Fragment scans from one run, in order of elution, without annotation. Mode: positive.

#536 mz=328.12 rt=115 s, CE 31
[310.17  100.0]

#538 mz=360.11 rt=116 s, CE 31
[124.07  3.5, 180.08  3.9, 198.07  100.0]

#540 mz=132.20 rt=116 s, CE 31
[86.21  100.0, 113.02  1.1, 114.07  2.0, 115.15  1.2]

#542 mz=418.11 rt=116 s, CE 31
[144.15  54.9, 169.06  20.7, 186.15  12.7, 232.03  10.4, 237.06  9.7, 238.08  10.3, 256.00  61.9, 274.02  100.0, 292.01  69.4, 357.23  27.4, 382.08  16.6, 386.16  10.3, 400.34  12.7, 401.06  66.1]

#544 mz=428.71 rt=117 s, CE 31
[347.68  100.0]

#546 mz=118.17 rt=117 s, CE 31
[72.11  100.0, 100.16  3.9]

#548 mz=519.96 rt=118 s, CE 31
[154.17  3.1, 196.10  100.0, 357.98  28.7]

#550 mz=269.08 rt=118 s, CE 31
[206.04  13.5, 223.09  27.1, 224.11  1.1, 251.97  100.0, 252.99  3.6]

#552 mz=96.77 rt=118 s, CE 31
[55.21  17.7, 57.18  2.2, 67.25  2.9, 68.64  16.0, 69.24  53.7, 79.17  100.0]

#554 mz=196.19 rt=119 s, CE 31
[89.14  8.3, 121.06  83.5, 133.13  9.2, 140.13  5.9, 151.17  2.7, 153.13  1.7, 164.02  53.6, 168.10  100.0, 169.20  8.0, 177.09  4.6, 178.07  3.0, 181.08  12.5, 182.12  1.9, 196.05  3.9]

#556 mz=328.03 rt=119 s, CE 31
[304.26  4.6, 304.89  1.5, 310.16  100.0, 318.28  1.7]

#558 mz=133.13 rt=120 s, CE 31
[86.16  100.0, 87.12  7.9, 101.09  2.0, 105.12  1.5, 114.25  3.8, 115.05  28.0]

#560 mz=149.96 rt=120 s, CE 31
[103.21  1.7, 104.18  2.2, 107.12  1.6, 117.04  1.1, 121.06  27.5, 122.08  3.5, 123.21  1.7, 131.10  9.2, 132.94  100.0]

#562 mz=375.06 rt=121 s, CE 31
[340.14  68.8, 357.20  21.7, 358.05  100.0]

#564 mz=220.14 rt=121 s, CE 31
[72.07  2.4, 90.08  39.5, 116.09  4.2, 174.10  3.2, 184.10  25.2, 202.09  100.0]

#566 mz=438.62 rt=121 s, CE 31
[196.02  13.9, 209.10  24.2, 276.19  21.5, 363.13  22.4, 373.20  13.5, 376.13  23.9, 378.95  33.4, 389.64  22.4, 394.39  15.1, 420.06  53.2, 421.10  100.0, 426.42  22.9, 428.69  29.7, 429.40  13.6]

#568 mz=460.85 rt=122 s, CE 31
[224.13  1.0, 242.14  100.0, 331.23  2.8, 425.30  1.4, 443.16  6.1]

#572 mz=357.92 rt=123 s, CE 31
[137.11  2.7, 154.08  2.0, 196.09  100.0, 269.11  1.1, 311.16  1.6, 312.11  1.1, 339.26  1.5, 340.16  14.1, 341.13  1.2]

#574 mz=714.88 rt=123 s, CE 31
[356.42  3.2, 357.96  100.0, 550.98  3.5, 552.70  2.7, 604.37  5.2, 641.93  10.3, 647.83  3.0, 673.28  2.7, 679.96  5.4, 683.42  4.4, 691.10  4.1, 695.34  5.3, 703.57  5.2, 705.10  2.7]

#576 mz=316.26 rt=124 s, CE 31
[159.03  4.3, 176.13  11.2, 184.26  2.9, 216.18  100.0, 217.17  5.9, 260.10  3.4]

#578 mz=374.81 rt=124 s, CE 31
[184.06  11.0, 198.16  5.6, 202.09  5.9, 243.17  7.2, 286.17  5.2, 299.06  11.7, 316.34  8.0, 340.09  100.0, 345.00  5.5, 351.99  6.9, 356.08  41.7, 357.18  83.4, 358.09  99.2, 365.14  5.9]

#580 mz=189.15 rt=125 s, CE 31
[132.13  21.1, 143.10  100.0, 170.98  55.8]

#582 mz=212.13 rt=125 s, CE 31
[149.09  1.5, 150.14  6.1, 168.15  1.1, 169.10  4.9, 193.89  100.0, 195.07  1.2]

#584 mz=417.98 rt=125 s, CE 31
[223.10  2.6, 349.30  2.0, 378.52  1.2, 384.23  11.5, 387.79  5.9, 391.80  1.2, 393.67  3.0, 397.57  2.2, 400.07  100.0, 401.19  2.2, 403.40  1.2, 406.91  10.1]

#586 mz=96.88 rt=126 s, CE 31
[55.20  20.7, 67.24  2.7, 68.54  3.6, 69.18  62.7, 79.18  100.0, 97.10  7.7]

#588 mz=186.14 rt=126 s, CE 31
[110.07  63.7, 123.20  18.5, 126.11  14.2, 139.18  19.7, 140.11  11.3, 143.05  10.0, 149.07  10.5, 151.14  16.2, 156.99  22.7, 158.02  9.5, 167.07  100.0, 168.27  64.9, 169.05  94.1, 170.03  38.0]

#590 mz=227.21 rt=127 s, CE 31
[100.13  5.5, 117.21  2.0, 209.16  100.0, 210.25  3.0]

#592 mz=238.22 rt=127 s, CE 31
[163.09  3.2, 206.47  3.2, 207.10  10.3, 208.12  2.7, 214.16  12.0, 215.22  100.0, 220.08  3.0, 223.21  18.4, 224.06  35.1, 225.15  11.9, 226.04  17.8, 228.45  11.5, 229.67  88.3, 231.04  10.9]

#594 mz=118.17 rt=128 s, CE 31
[72.10  100.0, 100.07  3.1]

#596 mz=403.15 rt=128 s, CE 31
[315.18  28.4, 316.29  2.5, 342.19  1.0, 357.18  100.0, 358.17  13.2, 361.14  2.9, 368.04  2.5, 385.05  9.7, 386.04  13.3, 387.03  1.2]

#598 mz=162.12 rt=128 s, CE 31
[102.26  16.8, 116.14  27.6, 117.09  77.5, 118.10  18.2, 119.11  31.8, 121.21  12.7, 129.95  50.8, 132.07  32.6, 133.18  36.0, 134.12  41.1, 143.03  56.7, 144.04  76.2, 145.14  100.0, 162.03  70.9]

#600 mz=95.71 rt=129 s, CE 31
[67.22  100.0, 68.27  43.3, 77.93  11.7, 79.18  35.2]

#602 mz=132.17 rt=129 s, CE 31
[86.17  100.0, 113.10  1.4, 114.08  1.9]

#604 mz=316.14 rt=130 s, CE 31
[270.14  100.0, 271.11  11.3]

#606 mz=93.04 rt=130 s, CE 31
[57.15  15.3, 61.13  4.9, 75.06  100.0, 75.68  1.1, 77.15  3.1]

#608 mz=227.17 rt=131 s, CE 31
[100.15  6.7, 117.24  1.8, 209.17  100.0, 210.28  2.3]

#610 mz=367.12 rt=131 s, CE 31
[229.18  12.4, 271.18  3.7, 331.12  11.5, 349.09  100.0]

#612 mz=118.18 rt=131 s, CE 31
[72.09  100.0, 100.10  3.5]

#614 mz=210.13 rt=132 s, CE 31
[191.14  25.8, 192.11  100.0, 193.13  41.7]

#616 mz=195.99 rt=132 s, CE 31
[137.07  47.0, 149.27  1.1, 151.16  3.8, 152.21  2.4, 153.22  10.4, 154.09  100.0, 164.11  1.1, 178.08  1.3, 179.08  6.7]

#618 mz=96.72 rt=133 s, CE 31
[55.23  20.1, 69.31  100.0]

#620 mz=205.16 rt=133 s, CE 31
[188.09  100.0]

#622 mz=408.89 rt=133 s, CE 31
[146.13  1.6, 188.13  23.1, 205.20  100.0]

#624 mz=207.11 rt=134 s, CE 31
[189.10  100.0, 190.06  8.7]

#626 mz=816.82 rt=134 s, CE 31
[443.40  31.2, 610.99  49.6, 670.50  67.5, 683.32  50.8, 715.10  41.9, 733.36  52.7, 742.31  54.2, 743.59  36.4, 755.90  100.0, 770.07  86.6, 783.51  74.2, 794.31  96.1, 798.10  72.6, 807.43  83.4]

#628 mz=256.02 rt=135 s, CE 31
[239.14  100.0]

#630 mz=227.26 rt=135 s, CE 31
[100.19  6.6, 117.18  2.1, 209.18  100.0, 210.20  5.9]

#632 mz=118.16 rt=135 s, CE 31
[72.11  100.0, 100.16  2.4]

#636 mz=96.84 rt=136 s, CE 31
[55.14  38.9, 67.23  5.1, 68.18  4.3, 69.20  92.6, 79.17  100.0, 80.09  2.0]

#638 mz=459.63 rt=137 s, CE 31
[156.15  50.8, 257.39  5.4, 358.21  5.4, 368.31  45.6, 377.09  15.8, 393.67  8.0, 412.27  12.5, 426.54  6.2, 427.32  23.0, 438.62  7.8, 443.12  46.0, 446.11  63.1, 450.59  100.0, 451.42  7.6]

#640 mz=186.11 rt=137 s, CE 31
[110.11  54.2, 111.16  8.5, 123.11  22.2, 126.14  7.3, 139.20  20.0, 140.12  12.3, 143.05  10.0, 149.16  11.1, 151.17  12.4, 157.06  20.4, 167.08  100.0, 168.22  48.5, 169.02  86.7, 169.99  42.6]

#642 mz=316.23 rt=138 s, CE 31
[102.12  100.0, 103.21  1.9, 115.15  3.3, 123.12  22.9, 124.10  1.1, 128.08  5.0, 132.99  2.6, 184.06  5.9, 227.26  1.4, 254.99  2.2, 260.14  1.1, 298.09  1.9]

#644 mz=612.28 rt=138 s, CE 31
[451.31  11.7, 490.25  25.3, 508.29  25.0, 526.53  16.8, 554.66  30.1, 556.48  17.9, 560.81  24.6, 565.58  13.3, 569.33  33.1, 574.68  100.0, 594.17  22.3, 594.92  18.9, 600.29  88.2, 600.92  32.3]

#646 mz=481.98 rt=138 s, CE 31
[175.18  8.9, 364.92  10.2, 373.22  9.1, 421.85  8.6, 442.44  9.5, 444.33  7.2, 448.19  6.6, 455.53  8.8, 461.49  14.5, 467.27  100.0, 469.30  7.5, 469.90  19.2, 470.54  30.9, 475.92  11.6]

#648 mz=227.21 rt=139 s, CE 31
[100.20  4.0, 117.27  1.2, 209.21  100.0, 210.20  1.6]

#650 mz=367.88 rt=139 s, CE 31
[236.01  4.3, 268.99  9.1, 292.62  1.1, 303.89  10.7, 305.10  1.3, 314.63  1.4, 322.14  1.6, 332.13  5.3, 338.22  2.6, 349.34  3.9, 350.17  34.8, 353.38  100.0, 354.32  2.8, 356.47  3.8]

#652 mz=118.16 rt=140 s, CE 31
[72.10  100.0, 100.08  2.6, 118.13  1.0]

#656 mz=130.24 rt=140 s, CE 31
[57.12  17.2, 58.06  1.1, 72.05  1.6, 74.10  100.0, 75.18  4.0, 84.10  5.9, 102.22  2.1, 111.12  1.8, 112.10  4.1, 113.20  2.5, 130.17  46.7]

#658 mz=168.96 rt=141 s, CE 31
[95.16  1.7, 107.15  9.1, 109.06  5.5, 123.12  17.2, 125.10  1.9, 126.16  2.3, 133.12  1.8, 137.02  30.3, 140.25  5.5, 141.20  35.4, 150.26  13.0, 151.08  100.0, 152.10  6.3, 153.09  1.5]

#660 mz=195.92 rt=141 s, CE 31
[70.16  1.4, 89.14  1.6, 133.13  1.8, 149.23  1.3, 151.03  2.3, 152.07  3.8, 153.11  12.5, 154.10  2.7, 163.93  100.0, 167.12  3.0, 177.05  5.3, 178.07  6.1, 179.08  1.8, 181.65  1.5]

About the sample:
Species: Rattus norvegicus
Acquired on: Thermo Q Exactive Orbitrap
Study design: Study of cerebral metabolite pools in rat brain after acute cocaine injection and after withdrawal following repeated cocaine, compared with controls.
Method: positive mode, reversed phase C18-PFP
Material: brain tissue
Sample: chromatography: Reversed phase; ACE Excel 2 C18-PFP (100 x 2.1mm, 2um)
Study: Cocaine administration and withdrawal
